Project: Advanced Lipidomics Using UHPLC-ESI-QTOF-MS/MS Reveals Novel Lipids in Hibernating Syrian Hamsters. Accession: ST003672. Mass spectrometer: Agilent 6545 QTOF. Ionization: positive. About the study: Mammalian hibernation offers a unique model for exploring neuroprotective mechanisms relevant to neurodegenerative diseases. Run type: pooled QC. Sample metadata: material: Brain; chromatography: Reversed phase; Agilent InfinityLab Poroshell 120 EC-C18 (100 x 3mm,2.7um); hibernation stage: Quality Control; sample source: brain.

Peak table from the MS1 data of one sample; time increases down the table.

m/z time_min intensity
681.668 12.04 5.9e3
550.628 12.04 4.8e3
622.610 12.04 3.7e3
665.591 12.04 3.0e3
585.445 12.04 2.0e3
773.538 12.04 2.0e3
695.630 12.04 1.4e3
682.627 12.04 1.4e3
752.660 12.04 1.4e3
729.602 12.04 1.4e3
169.966 12.04 1.3e3
651.604 12.04 9.7e2
665.460 12.06 7.9e3
764.573 12.06 5.7e3
724.690 12.06 5.5e3
804.656 12.06 4.2e3
155.154 12.06 4.0e3
621.520 12.06 3.7e3
806.683 12.06 3.6e3
600.470 12.06 3.3e3
894.620 12.06 3.0e3
865.720 12.06 2.4e3
680.480 12.06 2.3e3
737.538 12.06 2.3e3
670.621 12.06 2.2e3
586.540 12.06 1.9e3
298.347 12.06 1.5e3
715.589 12.06 1.4e3
586.455 12.06 1.4e3
890.663 12.06 1.4e3
875.265 12.06 1.4e3
725.605 12.06 1.3e3
926.782 12.06 1.1e3
846.621 12.08 8.1e3
868.678 12.08 6.9e3
634.612 12.08 6.8e3
693.521 12.08 6.4e3
872.638 12.08 5.9e3
656.593 12.08 5.5e3
537.394 12.08 4.8e3
685.435 12.08 4.3e3
868.603 12.08 3.6e3
627.566 12.08 3.2e3
781.666 12.08 2.9e3
608.601 12.08 2.7e3
104.107 12.08 2.6e3
591.496 12.08 2.3e3
739.622 12.08 1.7e3
607.570 12.08 1.4e3
525.499 12.08 1.1e3
677.547 12.09 8.8e3
593.598 12.09 5.0e3
697.652 12.09 4.2e3
655.565 12.09 3.9e3
623.573 12.09 2.5e3
737.640 12.09 1.6e3
568.546 12.09 1.1e3
854.707 12.11 8.9e3
695.558 12.11 8.7e3
718.681 12.11 7.6e3
833.703 12.11 5.4e3
711.531 12.11 3.3e3
731.626 12.11 3.1e3
599.460 12.11 2.8e3
756.621 12.11 2.2e3
713.617 12.11 1.8e3
360.362 12.11 1.7e3
401.347 12.11 1.2e3
580.576 12.11 1.1e3
869.681 12.13 5.6e3
884.572 12.13 4.9e3
783.646 12.13 3.9e3
1088.834 12.13 3.8e3
926.734 12.13 3.0e3
925.741 12.13 2.5e3
770.635 12.13 2.3e3
537.533 12.13 2.1e3
900.566 12.13 1.9e3
867.737 12.13 1.5e3
648.592 12.14 7.5e3
679.562 12.14 4.6e3
653.548 12.14 3.9e3
914.732 12.14 3.8e3
889.720 12.14 3.7e3
910.588 12.14 3.0e3
430.292 12.14 1.1e3
625.605 12.14 1.1e3
763.553 12.14 1.0e3
811.641 12.16 8.0e3
832.611 12.16 5.7e3
822.679 12.16 5.1e3
858.702 12.16 4.7e3
627.532 12.16 4.5e3
579.535 12.16 4.3e3
613.476 12.16 3.6e3
884.727 12.16 2.1e3
435.266 12.16 1.4e3
855.600 12.16 1.3e3
539.513 12.16 1.2e3
874.646 12.16 1.1e3
826.671 12.18 6.7e3
896.765 12.18 3.1e3
553.530 12.18 2.6e3
681.613 12.18 2.6e3
607.564 12.18 2.5e3
822.635 12.18 2.1e3
339.290 12.18 1.8e3
794.686 12.19 7.1e3
666.604 12.19 6.7e3
671.559 12.19 6.2e3
980.277 12.19 5.4e3
631.566 12.19 3.4e3
165.965 12.19 1.6e3
242.284 12.19 1.0e3
598.577 12.21 7.4e3
622.612 12.21 5.6e3
644.595 12.21 3.4e3
563.541 12.21 2.7e3
551.542 12.21 2.3e3
688.521 12.21 1.6e3
916.601 12.21 1.3e3
118.123 12.21 1.1e3
908.258 12.21 9.4e2
629.548 12.23 5.6e3
625.599 12.23 3.1e3
863.694 12.23 2.1e3
890.585 12.23 1.7e3
664.670 12.23 1.5e3
128.126 12.23 1.3e3
712.690 12.23 1.3e3
781.701 12.23 1.1e3
167.964 12.23 1.0e3
294.206 12.23 9.9e2
540.531 12.23 8.5e2
776.652 12.24 5.5e3
824.649 12.24 3.9e3
732.697 12.24 3.4e3
868.666 12.24 2.8e3
656.583 12.24 2.0e3
797.692 12.24 1.4e3
672.525 12.24 1.1e3
389.396 12.24 9.8e2
762.600 12.24 8.6e2
790.676 12.26 5.7e3
864.690 12.26 5.6e3
860.718 12.26 4.7e3
878.705 12.26 3.7e3
820.618 12.26 3.7e3
842.710 12.26 3.6e3
794.603 12.26 3.4e3
697.610 12.26 3.2e3
1048.839 12.26 3.2e3
856.719 12.26 2.5e3
824.715 12.26 2.3e3
886.728 12.26 2.0e3
883.734 12.26 1.9e3
429.376 12.26 1.4e3
463.317 12.26 9.6e2
770.653 12.26 8.1e2
878.816 12.28 8.9e3
1072.840 12.28 5.0e3
1114.851 12.28 4.1e3
1074.853 12.28 3.8e3
1089.838 12.28 3.5e3
841.717 12.28 3.4e3
163.968 12.28 2.7e3
1030.785 12.28 1.9e3
1014.787 12.28 1.4e3
590.535 12.28 1.1e3
768.673 12.28 9.4e2
761.599 12.28 8.9e2
895.769 12.28 8.7e2
119.089 12.28 8.6e2
1024.841 12.29 8.3e3
862.713 12.29 2.7e3
785.665 12.29 1.5e3
739.637 12.29 1.5e3
740.641 12.29 1.4e3
607.612 12.29 1.3e3
142.140 12.29 1.3e3
566.565 12.29 1.2e3
1087.796 12.29 1.1e3
866.660 12.31 5.5e3
818.662 12.31 4.8e3
892.676 12.31 3.5e3
1050.855 12.31 3.5e3
839.698 12.31 3.2e3
568.562 12.31 2.1e3
876.715 12.31 2.0e3
809.697 12.31 2.0e3
1498.977 12.31 1.3e3
1519.959 12.31 1.1e3
674.609 12.33 7.4e3
672.626 12.33 5.0e3
1054.295 12.33 4.0e3
695.537 12.33 3.8e3
679.563 12.33 3.7e3
682.680 12.33 3.2e3
589.531 12.33 2.4e3
935.723 12.33 2.1e3
827.696 12.33 1.2e3
1064.836 12.34 3.9e3
684.625 12.34 3.0e3
752.721 12.34 2.0e3
897.718 12.34 1.0e3
1090.852 12.36 5.0e3
726.707 12.36 2.8e3
838.735 12.36 2.3e3
1473.973 12.36 2.3e3
1495.958 12.36 2.2e3
658.608 12.36 1.9e3
681.579 12.36 1.6e3
991.936 12.36 1.4e3
202.217 12.36 1.1e3
795.716 12.36 1.0e3
1066.849 12.38 4.3e3
1068.865 12.38 3.0e3
839.713 12.38 2.6e3
400.344 12.38 9.4e2
808.619 12.39 7.5e3
395.305 12.39 6.9e3
425.399 12.39 5.8e3
619.527 12.39 5.3e3
443.305 12.39 5.2e3
614.572 12.39 5.2e3
423.336 12.39 4.7e3
834.634 12.39 4.4e3
457.321 12.39 4.2e3
830.601 12.39 3.9e3
1100.870 12.39 3.4e3
1076.870 12.39 3.0e3
1098.856 12.39 2.6e3
856.616 12.39 2.4e3
437.352 12.39 2.2e3
1521.974 12.39 2.0e3
842.696 12.39 1.8e3
896.710 12.39 1.7e3
1500.996 12.39 1.6e3
597.549 12.39 1.6e3
597.487 12.39 1.6e3
635.501 12.39 1.5e3
625.609 12.39 1.3e3
797.698 12.39 1.1e3
909.786 12.39 8.8e2
865.795 12.39 7.8e2
893.829 12.39 7.5e2
823.713 12.41 2.6e3
1471.959 12.41 2.3e3
1449.976 12.41 2.3e3
676.622 12.41 2.0e3
818.717 12.41 2.0e3
623.503 12.41 2.0e3
1102.883 12.41 1.9e3
971.750 12.41 1.6e3
957.736 12.41 1.6e3
430.293 12.41 1.3e3
655.564 12.43 4.4e3
883.694 12.43 4.3e3
671.537 12.43 2.8e3
853.723 12.43 2.5e3
853.754 12.43 2.0e3
769.665 12.43 1.4e3
585.477 12.43 1.0e3
633.581 12.44 3.4e3
709.645 12.44 1.8e3
1498.977 12.44 1.7e3
415.274 12.44 1.5e3
651.608 12.44 1.5e3
607.567 12.44 1.3e3
621.628 12.44 1.2e3
782.687 12.44 9.5e2
689.548 12.46 5.4e3
1128.314 12.46 4.0e3
647.556 12.46 2.8e3
699.591 12.46 2.7e3
694.637 12.46 2.3e3
1075.859 12.46 1.9e3
715.565 12.46 1.2e3
711.627 12.46 1.1e3
1547.986 12.46 9.7e2
869.748 12.46 9.1e2
716.552 12.46 7.9e2
1116.867 12.48 3.2e3
692.702 12.48 2.3e3
696.694 12.48 1.8e3
854.714 12.48 1.7e3
1016.801 12.48 1.7e3
659.595 12.48 1.6e3
746.565 12.48 1.5e3
811.710 12.48 1.2e3
995.822 12.48 8.9e2
637.624 12.49 7.2e3
1050.857 12.49 6.9e3
858.695 12.49 5.7e3
1026.855 12.49 4.7e3
734.712 12.49 3.7e3
666.686 12.49 3.0e3
1024.841 12.49 2.7e3
916.747 12.49 2.1e3
1078.886 12.49 1.9e3
1497.972 12.49 1.6e3
1475.988 12.49 1.6e3
579.576 12.49 1.5e3
649.517 12.49 1.5e3
763.639 12.49 1.2e3
813.688 12.49 1.2e3
881.754 12.49 1.2e3
854.757 12.49 1.1e3
809.732 12.49 1.0e3
923.800 12.49 9.3e2
812.699 12.49 8.5e2
735.661 12.49 8.2e2
652.632 12.51 4.1e3
657.580 12.51 3.9e3
771.640 12.51 3.6e3
631.563 12.51 3.5e3
740.722 12.51 2.2e3
650.645 12.51 2.1e3
672.626 12.51 2.0e3
626.608 12.51 2.0e3
635.599 12.51 1.3e3
693.650 12.51 1.2e3
712.681 12.51 1.1e3
886.739 12.51 1.1e3
682.675 12.51 1.0e3
635.644 12.51 8.3e2
725.641 12.53 3.5e3
1523.989 12.53 2.3e3
861.673 12.53 2.1e3
627.605 12.53 1.9e3
1502.004 12.53 1.9e3
684.614 12.53 1.8e3
1109.374 12.53 1.7e3
633.543 12.53 1.6e3
1068.347 12.53 1.3e3
1545.971 12.53 1.0e3
1092.867 12.54 4.3e3
669.618 12.54 4.1e3
628.589 12.54 1.7e3
753.547 12.54 1.6e3
439.414 12.54 1.3e3
683.595 12.54 1.1e3
846.670 12.54 7.8e2
732.617 12.56 4.8e3
856.711 12.56 4.0e3
851.744 12.56 4.0e3
1473.974 12.56 2.7e3
625.518 12.56 2.7e3
1451.990 12.56 2.3e3
739.640 12.56 1.7e3
1495.954 12.56 1.6e3
702.654 12.56 1.0e3
860.638 12.56 1.0e3
888.750 12.56 9.2e2
443.344 12.56 8.4e2
409.320 12.58 6.1e3
429.289 12.58 5.1e3
830.697 12.58 4.9e3
1499.989 12.58 2.6e3
1068.867 12.58 2.5e3
1478.007 12.58 2.3e3
444.308 12.58 1.6e3
804.685 12.58 9.4e2
433.283 12.58 7.7e2
1203.334 12.59 3.8e3
865.761 12.59 3.6e3
1202.333 12.59 3.0e3
1521.971 12.59 1.3e3
458.325 12.59 1.2e3
1424.963 12.59 1.0e3
751.659 12.59 1.0e3
920.863 12.59 9.1e2
110.084 12.59 9.1e2
747.639 12.61 3.5e3
855.704 12.61 3.2e3
575.503 12.61 2.8e3
737.558 12.61 2.5e3
1102.885 12.61 1.8e3
956.780 12.61 1.2e3
957.813 12.61 1.0e3
921.861 12.61 9.3e2
319.284 12.61 8.4e2
826.718 12.61 8.0e2
148.097 12.61 7.6e2
601.518 12.63 2.8e3
898.727 12.63 2.6e3
1427.992 12.63 1.9e3
800.715 12.63 1.9e3
1449.975 12.63 1.8e3
985.768 12.63 1.7e3
777.670 12.63 1.3e3
868.755 12.63 1.2e3
882.780 12.63 9.6e2
930.763 12.64 4.5e3
710.712 12.64 3.0e3
652.644 12.64 2.5e3
894.692 12.64 1.8e3
817.701 12.64 1.7e3
1454.005 12.64 1.6e3
780.750 12.64 1.3e3
